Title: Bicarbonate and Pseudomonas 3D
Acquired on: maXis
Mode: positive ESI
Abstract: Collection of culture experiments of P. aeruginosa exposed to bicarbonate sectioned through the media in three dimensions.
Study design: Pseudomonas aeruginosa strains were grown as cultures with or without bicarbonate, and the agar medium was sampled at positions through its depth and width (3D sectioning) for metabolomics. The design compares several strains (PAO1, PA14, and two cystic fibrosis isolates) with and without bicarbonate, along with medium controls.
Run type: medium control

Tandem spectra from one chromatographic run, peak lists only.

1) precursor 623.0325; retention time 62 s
M/Z;I
393.9763;1.000
540.0175;0.868
594.9183;0.745
304.8882;0.724
341.2411;0.612
344.2108;0.551
613.0759;0.500
608.4827;0.490
415.9710;0.480
357.9949;0.470
455.9831;0.459
456.1232;0.459
304.9680;0.449
351.9635;0.449
394.8408;0.439
558.0144;0.439
329.9532;0.408
331.9456;0.408
373.9691;0.398
395.7814;0.378
269.9416;0.367
499.7768;0.367

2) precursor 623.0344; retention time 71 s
M/Z;I
623.0277;1.000
351.9508;0.914
289.9536;0.867
245.9381;0.781
447.3195;0.743
479.1490;0.695
479.7758;0.619
409.3333;0.590
498.7913;0.590
540.0056;0.581
403.4907;0.524
541.0058;0.524
477.9888;0.476
328.8604;0.457
512.7428;0.457
480.8431;0.448
562.2092;0.438
526.1251;0.429
465.7513;0.419
602.0283;0.410
142.0031;0.390
350.9968;0.390

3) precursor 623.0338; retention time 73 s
M/Z;I
477.9842;1.000
413.9911;0.842
378.0782;0.821
425.4586;0.726
490.5063;0.653
269.9367;0.610
558.0372;0.590
415.9712;0.568
544.8126;0.568
416.0077;0.558
206.9997;0.547
466.7554;0.537
289.9465;0.505
373.9693;0.495
227.9199;0.463
292.8989;0.463
478.9867;0.463
191.9628;0.453
554.7961;0.442
333.2472;0.432
494.0080;0.411
371.1149;0.390

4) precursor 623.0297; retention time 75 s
M/Z;I
540.0121;1.000
279.1041;0.758
352.9996;0.717
331.9620;0.687
393.9780;0.636
475.9825;0.606
107.0987;0.596
390.8818;0.586
453.3306;0.586
502.8796;0.586
523.6706;0.566
396.9534;0.545
447.4963;0.545
291.9304;0.535
272.8926;0.525
485.4528;0.525
358.2174;0.515
471.2845;0.505
542.0144;0.505
581.5267;0.495
206.9656;0.475
312.0453;0.475

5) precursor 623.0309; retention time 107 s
M/Z;I
459.3899;1.000
443.3053;0.873
477.9940;0.785
351.9538;0.759
290.0450;0.734
445.7780;0.734
413.8741;0.709
526.7545;0.696
620.3329;0.696
395.9677;0.683
435.1817;0.633
372.9247;0.595
475.9954;0.595
545.2306;0.569
445.1487;0.544
332.9935;0.532
374.8696;0.532
552.7710;0.532
582.8263;0.532
312.9659;0.519
315.1676;0.506
319.1962;0.506

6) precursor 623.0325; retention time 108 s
M/Z;I
623.0327;1.000
475.9898;0.877
116.0477;0.734
355.2439;0.704
500.4398;0.694
268.9859;0.622
621.0660;0.622
472.8695;0.612
340.9663;0.582
322.2506;0.571
460.8867;0.571
456.7991;0.551
340.8232;0.530
539.9980;0.530
478.7533;0.510
312.8991;0.500
274.9190;0.490
404.3177;0.490
416.9616;0.490
435.4016;0.459
342.0941;0.449
411.9919;0.449

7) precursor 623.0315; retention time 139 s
M/Z;I
623.0368;1.000
442.4056;0.530
445.2532;0.521
374.8424;0.513
589.6842;0.487
432.8996;0.462
541.0101;0.462
477.2665;0.444
499.7726;0.444
414.9745;0.402
514.9188;0.385
287.9461;0.368
353.1075;0.368
558.0034;0.368
335.1550;0.342
415.9590;0.342
496.9680;0.342
511.3166;0.342
397.9674;0.316
435.9697;0.316
423.0103;0.299
455.1009;0.299

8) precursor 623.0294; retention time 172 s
M/Z;I
623.0311;1.000
301.1310;0.463
538.5815;0.382
105.9867;0.362
540.0021;0.362
340.2144;0.352
377.4412;0.352
204.9744;0.332
394.0203;0.327
457.9768;0.322
249.9005;0.312
205.0399;0.297
295.0053;0.287
416.9655;0.282
428.8113;0.276
302.1667;0.266
495.1270;0.266
418.9527;0.261
501.4365;0.261
222.9747;0.246
246.9243;0.246
345.2780;0.246

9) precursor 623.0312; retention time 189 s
M/Z;I
335.1772;1.000
411.7056;1.000
522.5159;1.000
456.2726;0.971
523.6252;0.942
392.9202;0.912
244.1056;0.897
477.9850;0.897
272.1674;0.867
231.0910;0.853
341.1793;0.853
136.0596;0.809
623.0397;0.809
265.1205;0.780
424.2668;0.780
538.7983;0.780
425.9348;0.765
496.0783;0.765
620.2689;0.750
413.9768;0.721
359.2506;0.706
478.9926;0.706

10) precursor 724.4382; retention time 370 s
M/Z;I
437.1937;1.000
438.1978;0.299
439.2016;0.136
453.1581;0.132
249.0027;0.064
308.1915;0.057
388.1163;0.055
142.1619;0.054
503.7762;0.052
386.1209;0.049
203.0212;0.047
367.6504;0.045
433.0699;0.045
607.1216;0.044
309.0715;0.043
314.1241;0.043
457.2243;0.043
459.9571;0.042
312.0666;0.041
313.3214;0.041
435.8790;0.041
229.0891;0.040

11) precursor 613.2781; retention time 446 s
M/Z;I
335.1244;1.000
335.2176;0.341
301.1382;0.339
333.2416;0.334
337.1984;0.269
289.2132;0.252
335.1753;0.228
335.2561;0.209
336.1294;0.204
66.9122;0.176
338.2474;0.161
256.0467;0.159
240.1221;0.154
358.2403;0.154
515.1092;0.149
247.1338;0.147
147.0838;0.144
56.0290;0.142
338.1316;0.137
129.0775;0.135
303.2356;0.135
337.1037;0.135

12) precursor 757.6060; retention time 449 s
M/Z;I
390.2962;1.000
184.0741;0.613
391.2974;0.335
185.0754;0.153
301.1344;0.125
88.0480;0.110
618.8093;0.102
330.1523;0.097
69.9158;0.087
187.0730;0.087
302.1770;0.087
387.2457;0.086
476.3035;0.086
616.2900;0.086
150.0565;0.085
546.3500;0.082
343.1133;0.080
216.0657;0.077
138.0539;0.076
389.2173;0.075
476.4017;0.075
341.3058;0.073

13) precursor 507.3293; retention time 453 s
M/Z;I
507.3292;1.000
381.1846;0.242
367.3167;0.170
416.3040;0.126
119.0823;0.117
295.2477;0.116
271.0862;0.112
275.1564;0.112
121.1059;0.110
171.0627;0.107
181.0486;0.103
279.1937;0.103
325.2190;0.103
109.1055;0.102
339.2287;0.102
188.0149;0.100
301.1689;0.100
279.0875;0.098
301.2137;0.098
341.3187;0.096
410.3313;0.096
465.1810;0.096

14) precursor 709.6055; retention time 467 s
M/Z;I
366.2973;1.000
367.2971;0.271
184.0738;0.164
365.2313;0.135
368.3006;0.103
217.1157;0.081
366.3514;0.078
343.2198;0.077
337.1741;0.074
347.2603;0.071
409.2928;0.069
367.3878;0.068
251.1304;0.067
381.3008;0.067
220.9105;0.066
319.2266;0.064
316.3578;0.063
357.0518;0.063
387.2509;0.062
223.8391;0.061
330.9796;0.061
363.2003;0.060

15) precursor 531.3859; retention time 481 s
M/Z;I
531.3857;1.000
293.2036;0.116
462.3044;0.110
184.0700;0.098
321.2450;0.098
275.2552;0.096
363.2573;0.096
299.0510;0.093
349.1707;0.093
275.1168;0.091
324.2053;0.089
511.0159;0.089
305.2010;0.087
213.0840;0.084
233.1503;0.084
409.2408;0.084
164.0045;0.082
291.1768;0.082
446.7354;0.080
451.1407;0.080
374.8003;0.078
301.1431;0.077

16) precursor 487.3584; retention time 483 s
M/Z;I
487.3586;1.000
262.1545;0.122
309.2007;0.122
352.1525;0.122
220.9698;0.120
153.0665;0.116
291.2313;0.116
302.1447;0.110
229.0740;0.108
447.2820;0.104
178.0576;0.102
248.1252;0.100
441.2530;0.098
246.0973;0.095
306.1534;0.095
316.9630;0.095
305.0172;0.093
334.9735;0.093
344.2447;0.091
172.8941;0.089
421.3036;0.089
443.2930;0.089

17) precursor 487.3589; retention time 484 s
M/Z;I
487.3626;1.000
205.9915;0.161
184.0754;0.146
128.0676;0.120
425.9182;0.120
327.2798;0.117
295.9756;0.115
297.9589;0.113
310.8595;0.113
484.3495;0.111
166.1011;0.107
217.0894;0.103
283.1701;0.097
376.2177;0.097
282.3211;0.095
285.2276;0.095
180.0443;0.093
286.1179;0.093
150.0564;0.091
243.9005;0.091
485.2991;0.089
356.2223;0.087

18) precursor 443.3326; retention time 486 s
M/Z;I
443.3321;1.000
269.0673;0.143
181.1582;0.129
97.1031;0.100
412.2903;0.100
333.2872;0.097
223.9997;0.093
237.2197;0.092
323.2181;0.091
384.2019;0.085
382.9561;0.082
406.3304;0.080
270.3110;0.078
107.0842;0.077
184.0699;0.077
198.1451;0.077
244.1737;0.075
123.1179;0.074
134.1142;0.073
147.1149;0.073
178.1157;0.073
182.1012;0.071

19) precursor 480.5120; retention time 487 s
M/Z;I
480.5142;1.000
88.0853;0.173
172.1735;0.161
408.2725;0.145
237.1587;0.136
313.3284;0.130
191.0718;0.124
207.1402;0.122
164.9810;0.118
236.2352;0.114
462.4415;0.112
233.1565;0.108
255.2806;0.108
184.0728;0.106
321.2452;0.106
343.1833;0.106
477.4496;0.106
228.2255;0.104
265.1513;0.104
301.1380;0.104
140.0698;0.102
154.9412;0.102

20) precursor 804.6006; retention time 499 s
M/Z;I
184.0741;1.000
133.0870;0.164
804.6049;0.162
221.1353;0.106
161.1180;0.104
185.0765;0.084
457.3518;0.084
787.5782;0.076
353.2079;0.071
285.2819;0.068
397.0724;0.067
559.3010;0.063
803.0620;0.062
178.1080;0.060
183.8706;0.060
512.2032;0.060
665.6086;0.060
374.3235;0.059
469.1812;0.059
154.1727;0.057
197.2339;0.057
245.0693;0.057

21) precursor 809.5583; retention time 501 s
M/Z;I
184.0727;1.000
809.5550;0.464
185.0731;0.153
750.5187;0.103
184.1210;0.096
606.5495;0.095
60.0735;0.091
146.9801;0.089
407.1758;0.088
423.1162;0.088
524.4705;0.087
98.9846;0.080
133.0824;0.079
207.9997;0.079
653.9456;0.079
133.1076;0.075
361.2554;0.073
415.2941;0.072
430.2688;0.072
778.3777;0.072
371.2079;0.071
175.1278;0.069

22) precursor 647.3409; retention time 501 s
M/Z;I
647.3391;1.000
264.2629;0.181
347.2636;0.174
321.2357;0.158
363.2401;0.151
336.1270;0.149
98.1183;0.141
645.4843;0.135
163.0967;0.133
403.2585;0.133
506.4152;0.133
316.9775;0.131
393.2504;0.131
644.4424;0.131
193.0133;0.127
255.1244;0.127
274.1906;0.127
492.1978;0.127
462.3122;0.122
300.1757;0.120
375.2385;0.120
373.2697;0.118

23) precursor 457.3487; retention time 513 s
M/Z;I
457.3492;1.000
305.1669;0.265
144.0764;0.202
324.2776;0.190
90.9743;0.179
201.0719;0.173
249.1850;0.173
298.1758;0.173
189.0934;0.170
127.0352;0.167
263.2245;0.167
289.1594;0.167
192.8760;0.164
254.2815;0.164
326.3080;0.164
413.2686;0.164
159.1186;0.161
118.9741;0.158
275.2756;0.153
438.2733;0.153
149.0892;0.150
228.2147;0.147

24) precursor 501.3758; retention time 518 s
M/Z;I
501.3784;1.000
171.0175;0.185
212.0699;0.177
425.8900;0.177
101.0943;0.174
331.1284;0.169
195.0425;0.166
104.1165;0.158
480.2859;0.155
148.0883;0.153
285.1206;0.153
108.0968;0.147
203.1459;0.147
245.0446;0.147
139.1117;0.144
305.2406;0.144
147.1127;0.142
184.0514;0.142
241.2014;0.142
164.9301;0.139
219.2065;0.134
349.1637;0.134

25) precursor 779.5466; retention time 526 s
M/Z;I
779.5482;1.000
523.4701;0.532
184.0747;0.353
299.2552;0.194
421.2260;0.183
87.0473;0.164
600.4941;0.153
264.2667;0.136
442.8075;0.134
185.0774;0.132
465.2197;0.130
723.4916;0.130
135.1106;0.128
245.1533;0.125
713.4547;0.125
680.2005;0.123
719.9468;0.123
473.1592;0.119
152.0843;0.115
339.2819;0.115
212.2434;0.109
494.5632;0.109

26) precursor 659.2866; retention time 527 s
M/Z;I
659.2871;1.000
264.2706;0.285
82.9481;0.166
351.2555;0.164
251.1685;0.162
657.4896;0.144
372.1805;0.132
177.1145;0.130
461.2880;0.130
581.3351;0.130
354.1845;0.126
656.5063;0.122
657.4183;0.122
393.0857;0.120
568.4196;0.120
195.1377;0.118
313.3635;0.118
371.1765;0.116
209.1159;0.114
265.2694;0.114
389.2487;0.114
245.2311;0.112

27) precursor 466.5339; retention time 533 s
M/Z;I
466.5337;1.000
177.0906;0.108
369.1762;0.108
85.0981;0.103
188.0230;0.103
202.2062;0.100
221.1736;0.097
313.2578;0.097
333.7302;0.096
186.0703;0.094
369.2831;0.094
101.0722;0.093
123.1136;0.091
247.1647;0.091
177.0509;0.090
244.1396;0.090
315.1605;0.087
175.1149;0.085
270.3242;0.085
251.1558;0.082
143.0187;0.079
432.1559;0.079

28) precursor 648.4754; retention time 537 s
M/Z;I
648.4735;1.000
264.2672;0.946
282.2846;0.495
111.1226;0.406
177.1146;0.386
200.1116;0.386
318.2241;0.386
335.1882;0.386
322.2713;0.376
126.0043;0.356
124.0854;0.351
350.2667;0.341
365.2645;0.336
275.1335;0.327
349.2428;0.327
258.0064;0.317
339.2558;0.312
448.1569;0.312
221.1265;0.297
311.2910;0.287
423.2663;0.282
586.3256;0.282

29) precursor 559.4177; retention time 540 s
M/Z;I
559.4167;1.000
358.0734;0.143
397.3681;0.110
86.0986;0.104
172.9777;0.095
276.1598;0.094
403.3193;0.094
176.9928;0.091
250.1866;0.091
499.3111;0.086
554.8716;0.086
95.0826;0.085
332.2505;0.082
351.1982;0.082
357.0747;0.082
107.0597;0.077
109.0993;0.077
121.0273;0.076
369.2757;0.076
388.2180;0.076
518.3413;0.076
392.3098;0.074

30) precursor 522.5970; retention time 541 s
M/Z;I
522.5961;1.000
164.1039;0.137
519.3765;0.130
191.0827;0.128
247.1649;0.124
363.2878;0.124
86.0930;0.120
171.1266;0.120
473.3625;0.118
235.1244;0.113
484.0568;0.109
131.0519;0.105
242.1684;0.105
487.3730;0.105
154.1307;0.102
210.1117;0.102
223.1944;0.100
481.5149;0.100
208.1025;0.098
302.1736;0.098
351.2317;0.098
181.0513;0.096

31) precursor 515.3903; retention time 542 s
M/Z;I
515.3918;1.000
255.1186;0.080
315.1889;0.078
425.7461;0.075
96.9191;0.073
209.1504;0.069
257.2566;0.068
184.0783;0.067
332.2613;0.065
167.0967;0.059
225.2124;0.059
233.1534;0.057
233.2232;0.057
293.2088;0.057
399.2657;0.057
458.1512;0.057
156.0119;0.055
324.3307;0.055
473.3582;0.054
151.1127;0.053
278.2646;0.052
66.9869;0.051

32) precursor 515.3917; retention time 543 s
M/Z;I
515.3951;1.000
111.0766;0.088
126.0580;0.084
147.0525;0.083
299.0584;0.077
238.1549;0.076
371.2613;0.075
123.0520;0.073
125.0201;0.073
398.1985;0.073
443.3563;0.073
101.0764;0.072
401.2466;0.072
215.1262;0.071
255.2840;0.070
97.0230;0.067
361.1546;0.067
223.0997;0.066
310.2331;0.066
314.1385;0.066
513.3197;0.066
177.1306;0.065

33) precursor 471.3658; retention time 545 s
M/Z;I
471.3671;1.000
225.0842;0.098
469.5431;0.092
86.0931;0.075
91.0539;0.074
448.6621;0.072
309.1799;0.069
231.1335;0.068
424.3243;0.065
142.9380;0.064
192.1835;0.064
375.2318;0.063
359.2228;0.062
363.1630;0.062
139.1069;0.061
104.0455;0.059
347.2867;0.059
111.0786;0.057
291.1398;0.057
429.3406;0.057
186.0930;0.056
451.3185;0.056

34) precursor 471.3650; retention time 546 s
M/Z;I
471.3633;1.000
468.5184;0.134
134.0704;0.132
127.8719;0.114
359.1243;0.109
283.1733;0.103
363.7915;0.099
94.0734;0.094
450.5158;0.094
343.1792;0.093
354.0831;0.093
101.0741;0.091
104.1021;0.091
215.1023;0.091
189.0710;0.090
428.1196;0.090
191.1732;0.088
209.0984;0.088
338.1493;0.088
240.1955;0.086
203.1852;0.085
469.5345;0.085

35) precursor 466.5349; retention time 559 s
M/Z;I
466.5320;1.000
226.2159;0.117
242.2838;0.104
184.0722;0.086
83.0876;0.064
104.0191;0.055
133.1011;0.055
100.1114;0.053
115.0862;0.051
446.2234;0.046
254.2524;0.045
223.0817;0.043
433.3803;0.043
123.1159;0.042
195.1822;0.042
101.0707;0.041
213.1626;0.041
379.1541;0.041
194.1228;0.041
450.4998;0.041
408.2406;0.040
464.3522;0.040

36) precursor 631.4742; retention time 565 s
M/Z;I
631.4753;1.000
264.2665;0.252
244.2113;0.193
349.2453;0.145
299.2060;0.143
332.2289;0.138
245.1378;0.136
207.1030;0.134
333.2840;0.131
449.3360;0.129
629.4814;0.129
349.2751;0.125
339.1887;0.122
364.2889;0.122
247.9781;0.120
365.3177;0.120
227.0837;0.118
347.2888;0.116
135.0852;0.113
319.2285;0.113
302.1461;0.111
375.3127;0.111

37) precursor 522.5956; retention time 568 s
M/Z;I
522.5951;1.000
381.3274;0.129
480.5087;0.123
520.5869;0.114
121.1038;0.100
270.3118;0.100
222.1236;0.097
193.1224;0.089
240.2759;0.087
149.1399;0.086
383.3339;0.086
481.5209;0.084
285.2513;0.082
297.2390;0.082
101.0727;0.081
221.1205;0.081
475.3193;0.081
159.1258;0.080
295.1555;0.080
392.3254;0.080
105.0678;0.078
111.9938;0.078

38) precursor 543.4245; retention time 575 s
M/Z;I
543.4192;1.000
124.0855;0.141
241.1145;0.097
235.2491;0.085
205.1593;0.083
173.1371;0.081
427.3181;0.081
215.0995;0.078
187.1137;0.077
238.2158;0.076
191.1403;0.075
346.2609;0.075
377.3134;0.071
507.3557;0.071
343.2297;0.070
249.1405;0.069
526.3939;0.067
480.7427;0.065
357.2660;0.064
509.4508;0.064
108.0780;0.063
363.2496;0.063

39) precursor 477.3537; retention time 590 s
M/Z;I
256.2623;1.000
475.3277;0.628
175.1493;0.545
477.3486;0.526
475.4179;0.519
155.0106;0.506
474.3903;0.481
101.0736;0.436
284.2956;0.429
336.2556;0.423
149.0891;0.417
475.3709;0.417
256.2217;0.391
439.8557;0.385
254.2877;0.378
379.3323;0.372
172.1189;0.365
234.1016;0.365
461.3440;0.365
192.1202;0.359
231.1366;0.359
405.1901;0.359

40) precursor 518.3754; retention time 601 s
M/Z;I
361.1921;1.000
305.1335;0.708
417.2578;0.632
167.1120;0.386
515.4830;0.359
418.2611;0.332
293.2086;0.318
132.0961;0.314
362.1994;0.314
199.1032;0.301
257.0875;0.296
124.0825;0.273
149.1313;0.269
174.1141;0.265
193.1213;0.260
373.8695;0.260
431.3751;0.260
165.1265;0.256
228.1151;0.256
473.3191;0.256
347.2937;0.251
429.3875;0.251

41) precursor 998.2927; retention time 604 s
M/Z;I
355.0715;1.000
371.1026;0.945
429.0896;0.613
430.0927;0.406
356.0713;0.391
299.0641;0.338
372.1050;0.307
445.1223;0.290
503.1093;0.284
297.0832;0.273
373.0951;0.260
359.0349;0.258
446.1190;0.233
415.0349;0.231
519.1417;0.202
505.1044;0.200
374.0895;0.172
624.4551;0.160
360.0316;0.158
965.2486;0.147
280.8541;0.145
147.0646;0.141

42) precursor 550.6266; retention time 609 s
M/Z;I
550.6236;1.000
199.1423;0.189
342.2333;0.187
547.4163;0.176
144.0759;0.160
175.1699;0.160
255.2801;0.158
393.2309;0.151
548.3991;0.151
310.3092;0.149
140.0766;0.147
113.0711;0.143
122.1053;0.143
150.0246;0.143
237.1246;0.143
228.2259;0.140
264.2670;0.140
345.3217;0.138
225.1135;0.134
183.1217;0.131
452.8433;0.131
115.9598;0.129

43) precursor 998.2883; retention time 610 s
M/Z;I
371.1012;1.000
355.0688;0.990
429.0912;0.594
223.0637;0.370
372.1029;0.370
357.0689;0.323
356.0669;0.308
430.0944;0.301
445.1187;0.277
359.0268;0.259
297.0853;0.242
281.0521;0.231
503.1052;0.223
373.0975;0.216
446.1193;0.206
299.0623;0.203
504.1167;0.192
448.1142;0.142
341.0135;0.139
431.0897;0.139
321.7866;0.133
239.0909;0.126

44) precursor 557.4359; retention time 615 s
M/Z;I
557.4361;1.000
124.0848;0.141
191.1374;0.118
240.2356;0.118
257.2339;0.117
383.2128;0.115
101.0741;0.110
118.0821;0.110
219.0736;0.108
111.1119;0.102
125.0709;0.102
235.2277;0.102
555.4357;0.102
411.3583;0.101
508.0810;0.101
97.0991;0.099
423.6768;0.099
518.4475;0.099
340.1039;0.095
177.1090;0.094
276.1990;0.094
109.0597;0.092

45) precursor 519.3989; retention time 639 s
M/Z;I
517.3759;1.000
519.4040;0.818
135.1178;0.748
120.0801;0.717
124.0822;0.707
446.9711;0.677
85.0376;0.667
265.2501;0.667
263.2435;0.636
471.4618;0.636
294.1628;0.626
517.4106;0.606
309.1100;0.596
375.0393;0.596
414.3478;0.596
167.0866;0.586
277.2444;0.586
298.2750;0.586
190.8988;0.565
208.1312;0.556
431.4169;0.556
314.2722;0.545

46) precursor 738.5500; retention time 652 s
M/Z;I
738.5474;1.000
184.0731;0.206
84.9497;0.073
164.0786;0.069
391.0670;0.066
309.0193;0.063
538.4805;0.062
145.0729;0.062
601.5269;0.061
735.5136;0.059
227.2066;0.057
199.0951;0.055
205.1397;0.055
699.5863;0.052
585.4983;0.051
597.4824;0.051
164.0036;0.048
390.9412;0.048
574.3165;0.048
648.5199;0.048
152.0697;0.045
520.7186;0.045

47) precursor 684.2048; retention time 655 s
M/Z;I
355.0696;1.000
239.0943;0.843
429.0887;0.761
359.0278;0.705
221.0824;0.522
341.0182;0.515
360.0317;0.434
431.0875;0.410
167.0578;0.401
225.0436;0.382
430.0887;0.291
356.0682;0.264
299.0633;0.251
361.0255;0.231
477.0014;0.206
475.0048;0.204
300.0643;0.179
342.0196;0.174
281.0513;0.172
419.0008;0.165
373.0674;0.163
285.0146;0.159

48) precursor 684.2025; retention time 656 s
M/Z;I
359.0266;1.000
355.0694;0.867
221.0839;0.775
429.0878;0.773
356.0722;0.612
225.0429;0.581
360.0322;0.532
285.0082;0.525
430.0922;0.468
341.0200;0.443
239.0957;0.358
150.0497;0.322
295.1012;0.307
281.0544;0.294
401.9811;0.284
299.0587;0.278
420.0024;0.256
418.9959;0.250
357.0656;0.227
429.1422;0.227
226.0413;0.218
223.0719;0.212

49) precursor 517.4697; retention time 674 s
M/Z;I
517.4694;1.000
515.4434;0.230
515.3716;0.202
515.4044;0.196
102.0700;0.194
101.0695;0.181
119.0803;0.176
242.2120;0.176
425.3039;0.176
111.0787;0.173
165.1396;0.173
221.0794;0.171
261.0263;0.171
173.1662;0.163
207.0918;0.163
188.0397;0.160
271.1194;0.158
210.1235;0.155
83.8650;0.152
205.1056;0.147
479.3762;0.145
80.9473;0.134

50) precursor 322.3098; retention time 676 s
M/Z;I
322.3083;1.000
98.0594;0.172
110.0610;0.170
121.0710;0.158
142.9023;0.152
119.0845;0.146
159.0782;0.146
97.0531;0.134
230.1763;0.134
152.1014;0.125
303.1937;0.119
211.0116;0.117
97.0738;0.115
307.2115;0.113
207.1458;0.111
59.9766;0.109
77.0360;0.107
224.1010;0.107
139.0600;0.103
180.1724;0.101
279.0941;0.101
121.1016;0.099

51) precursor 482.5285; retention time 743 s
M/Z;I
482.5294;1.000
480.5448;0.275
254.2843;0.190
172.1159;0.137
258.2746;0.129
464.5164;0.105
226.2496;0.100
367.2040;0.100
286.3038;0.099
344.1299;0.098
132.0846;0.095
225.1435;0.087
124.0925;0.086
116.0562;0.083
172.0351;0.083
268.2950;0.083
289.1789;0.083
212.1506;0.082
311.3607;0.082
231.2842;0.081
195.1680;0.078
220.0692;0.078

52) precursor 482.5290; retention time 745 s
M/Z;I
482.5312;1.000
480.5514;0.703
254.2899;0.265
226.2545;0.204
258.2785;0.204
282.3152;0.160
230.2554;0.141
464.5229;0.132
121.0666;0.126
301.1794;0.111
95.0884;0.110
284.0574;0.108
185.8977;0.107
189.0084;0.105
268.2921;0.103
304.8957;0.102
262.1545;0.097
476.7202;0.097
252.1334;0.094
433.3180;0.090
465.5200;0.090
255.2870;0.089

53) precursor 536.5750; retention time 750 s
M/Z;I
536.5742;1.000
284.2930;0.151
254.2856;0.078
282.3140;0.078
492.5423;0.074
285.3014;0.064
534.5664;0.060
127.0752;0.058
284.3334;0.053
58.0813;0.052
101.0722;0.052
247.0896;0.051
102.0879;0.050
534.4877;0.050
173.1031;0.049
337.1302;0.049
241.0404;0.048
447.3296;0.047
249.2157;0.045
221.0405;0.044
198.0332;0.043
320.1449;0.043

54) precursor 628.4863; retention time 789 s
M/Z;I
560.4939;1.000
561.5001;0.289
134.0910;0.190
331.2541;0.163
560.1458;0.153
296.1427;0.143
284.2913;0.136
180.1107;0.132
289.0839;0.132
124.0856;0.130
381.1606;0.130
166.0979;0.126
149.0935;0.124
256.2018;0.124
217.0159;0.122
159.9666;0.120
487.1569;0.112
299.2086;0.109
560.3104;0.109
247.1643;0.107
152.1060;0.101
288.1721;0.101

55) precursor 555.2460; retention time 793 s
M/Z;I
268.0617;1.000
228.0187;0.231
270.0601;0.227
309.0870;0.164
311.0799;0.144
311.2938;0.138
352.9056;0.128
120.0755;0.126
201.0627;0.124
251.0294;0.124
509.4033;0.118
287.3124;0.112
314.8602;0.112
395.2041;0.112
261.1379;0.110
299.1159;0.110
206.1396;0.107
282.2740;0.107
310.0709;0.105
350.0957;0.105
247.1613;0.103
270.1038;0.103

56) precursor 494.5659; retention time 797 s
M/Z;I
494.5645;1.000
102.0901;0.143
282.3117;0.141
158.9707;0.134
291.1367;0.132
85.1019;0.126
429.8581;0.126
177.1201;0.124
295.2243;0.124
175.1047;0.118
155.0528;0.114
184.0747;0.114
332.8889;0.112
229.0983;0.109
109.0538;0.105
355.0572;0.103
326.7880;0.101
112.8983;0.099
155.1122;0.099
230.1465;0.099
124.1127;0.097
357.1729;0.097

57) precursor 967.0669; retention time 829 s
M/Z;I
922.0110;1.000
767.6793;0.154
923.0195;0.149
792.3271;0.146
127.1380;0.135
822.1622;0.109
454.0924;0.106
141.9651;0.104
890.2170;0.102
923.1773;0.102
782.7661;0.094
899.8389;0.094
209.9733;0.092
847.4604;0.088
291.9540;0.085
190.8793;0.081
789.5544;0.080
839.1943;0.080
876.9876;0.080
393.0381;0.076
924.0058;0.073
252.8502;0.071

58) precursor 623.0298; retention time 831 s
M/Z;I
336.9045;1.000
468.8326;0.840
413.7087;0.798
623.0278;0.776
501.1785;0.744
431.1980;0.734
457.7600;0.723
431.7141;0.681
457.9812;0.649
533.4229;0.638
553.7346;0.627
557.2482;0.617
465.7560;0.606
477.9102;0.606
514.2522;0.606
363.2652;0.595
392.8179;0.595
489.6973;0.595
112.0486;0.585
197.0054;0.585
337.0176;0.585
467.8389;0.574

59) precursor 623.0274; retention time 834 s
M/Z;I
455.9966;1.000
540.0148;0.961
623.0274;0.773
237.9705;0.742
477.9980;0.602
415.9634;0.594
457.3387;0.594
594.5554;0.547
522.6975;0.531
430.1541;0.516
620.2637;0.492
558.0034;0.468
498.7026;0.461
520.8359;0.461
476.9283;0.453
540.0723;0.437
543.0837;0.430
561.6956;0.430
413.7569;0.422
461.3647;0.414
331.2149;0.406
436.7963;0.406

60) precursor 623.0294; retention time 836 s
M/Z;I
623.0289;1.000
485.7460;0.579
493.9552;0.497
460.2935;0.490
465.6697;0.483
392.3528;0.449
560.7066;0.449
569.9604;0.415
436.7796;0.388
574.2061;0.381
454.8722;0.347
477.2885;0.340
535.0396;0.320
542.6714;0.320
392.7624;0.306
539.8828;0.306
582.2025;0.306
270.9716;0.299
512.7292;0.299
448.8595;0.292
486.2965;0.292
579.5293;0.292

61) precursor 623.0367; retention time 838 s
M/Z;I
623.0325;1.000
621.1947;0.557
558.0129;0.433
540.0068;0.353
430.4922;0.348
123.9974;0.328
520.1693;0.323
359.8217;0.318
292.9467;0.308
527.2153;0.279
520.7950;0.274
533.1608;0.274
256.9027;0.264
608.1795;0.264
291.9405;0.259
423.0351;0.259
395.7937;0.249
150.8244;0.244
351.9583;0.234
556.8819;0.229
413.9712;0.224
432.1145;0.219
